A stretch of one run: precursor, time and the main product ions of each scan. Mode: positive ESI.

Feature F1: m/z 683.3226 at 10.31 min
{"peak_list": [[158.962, 10000], [681.462, 10000], [219.099, 8430], [681.505, 7951], [362.157, 6745], [465.241, 6506], [327.035, 6024], [362.949, 6024], [259.132, 5782], [307.184, 5782], [414.285, 5660], [680.485, 5542], [228.148, 5421], [503.038, 5421]]}

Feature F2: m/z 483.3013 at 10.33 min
{"peak_list": [[481.362, 10000], [480.545, 6729], [463.353, 6633], [481.266, 4679], [481.550, 3224], [395.289, 2786], [464.356, 2629], [327.228, 1444], [313.213, 1039], [441.295, 930], [257.149, 762], [396.293, 703], [381.273, 692], [480.342, 687]]}

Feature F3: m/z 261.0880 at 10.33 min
{"peak_list": [[259.087, 10000], [121.103, 8705], [259.281, 8705], [101.975, 7780], [259.113, 7780], [259.167, 7780], [135.972, 6667]]}

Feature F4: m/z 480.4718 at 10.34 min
{"peak_list": [[463.353, 10000], [395.292, 2588], [413.257, 2338], [464.357, 2338], [327.222, 1169], [213.162, 1119], [283.164, 1069], [243.205, 1052], [286.182, 1052], [130.154, 1035], [245.130, 901], [107.083, 851], [238.170, 851], [439.817, 851]]}

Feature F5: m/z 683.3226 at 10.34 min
{"peak_list": [[226.958, 10000], [679.460, 4925], [483.367, 4153], [265.139, 4077], [365.801, 4077], [529.034, 3923], [273.143, 3845], [299.157, 3845], [210.951, 3770], [681.467, 3692], [453.182, 3615], [680.736, 3615], [401.939, 3462], [547.367, 3462]]}

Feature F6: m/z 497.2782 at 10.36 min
{"peak_list": [[226.951, 10000], [399.287, 9473], [413.299, 3145], [400.292, 2988], [158.960, 2734], [427.276, 1875], [355.253, 1699], [312.326, 1445], [362.917, 1348], [495.334, 1348], [495.556, 1309], [166.090, 1230], [401.296, 1191], [279.193, 1094]]}

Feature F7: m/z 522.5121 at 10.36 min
{"peak_list": [[282.311, 10000], [118.969, 9125], [271.318, 8951], [494.396, 8951], [270.326, 8423], [338.303, 8070], [389.196, 8070], [271.279, 7542], [487.299, 7194], [480.523, 7020], [455.363, 6841], [252.866, 6667], [411.198, 6667], [437.180, 6667]]}

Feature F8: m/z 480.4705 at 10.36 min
{"peak_list": [[381.272, 10000], [277.175, 9153], [464.353, 8831], [229.152, 8726], [379.252, 7770], [439.276, 7448], [449.335, 6918], [109.102, 6809], [463.358, 6705], [441.282, 6596], [477.337, 6383], [465.367, 6278], [165.087, 6169], [457.229, 6169]]}

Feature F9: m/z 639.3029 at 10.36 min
{"peak_list": [[459.303, 10000], [569.320, 9706], [362.923, 9126], [314.185, 8837], [597.380, 8257], [257.114, 8115], [230.929, 7968], [437.875, 7968], [219.136, 7536], [379.312, 7536], [212.086, 7246], [639.310, 7246], [375.204, 7099], [265.246, 6952]]}

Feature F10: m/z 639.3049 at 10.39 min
{"peak_list": [[158.963, 10000], [167.005, 6708], [637.400, 6587], [387.263, 6466], [441.368, 6098], [173.081, 5977], [329.210, 5977], [436.183, 5856], [553.308, 5735], [120.985, 5610], [299.967, 5610], [325.217, 5610], [226.950, 5489], [253.170, 5489]]}

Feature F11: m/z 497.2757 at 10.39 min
{"peak_list": [[226.951, 10000], [495.325, 2773], [362.928, 2300], [158.961, 1770], [399.284, 1678], [227.957, 1277], [294.934, 1022], [495.561, 1003], [175.034, 967], [165.089, 931], [254.288, 912], [465.328, 912], [356.275, 894], [428.315, 894]]}

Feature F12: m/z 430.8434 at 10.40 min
{"peak_list": [[226.950, 10000], [429.309, 3857], [428.281, 3655], [158.960, 1587], [362.925, 1587], [294.933, 1194], [429.240, 946], [387.321, 829], [388.227, 815], [416.256, 815], [249.175, 771], [175.097, 757], [208.948, 757], [232.126, 757]]}

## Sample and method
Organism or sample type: Cyanobacteria
Instrument: maXis
Preparation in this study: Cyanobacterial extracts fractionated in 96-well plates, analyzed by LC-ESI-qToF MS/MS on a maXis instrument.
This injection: method: LC-ESI-qToF MS/MS, maXis
Project: Cyanobacteria
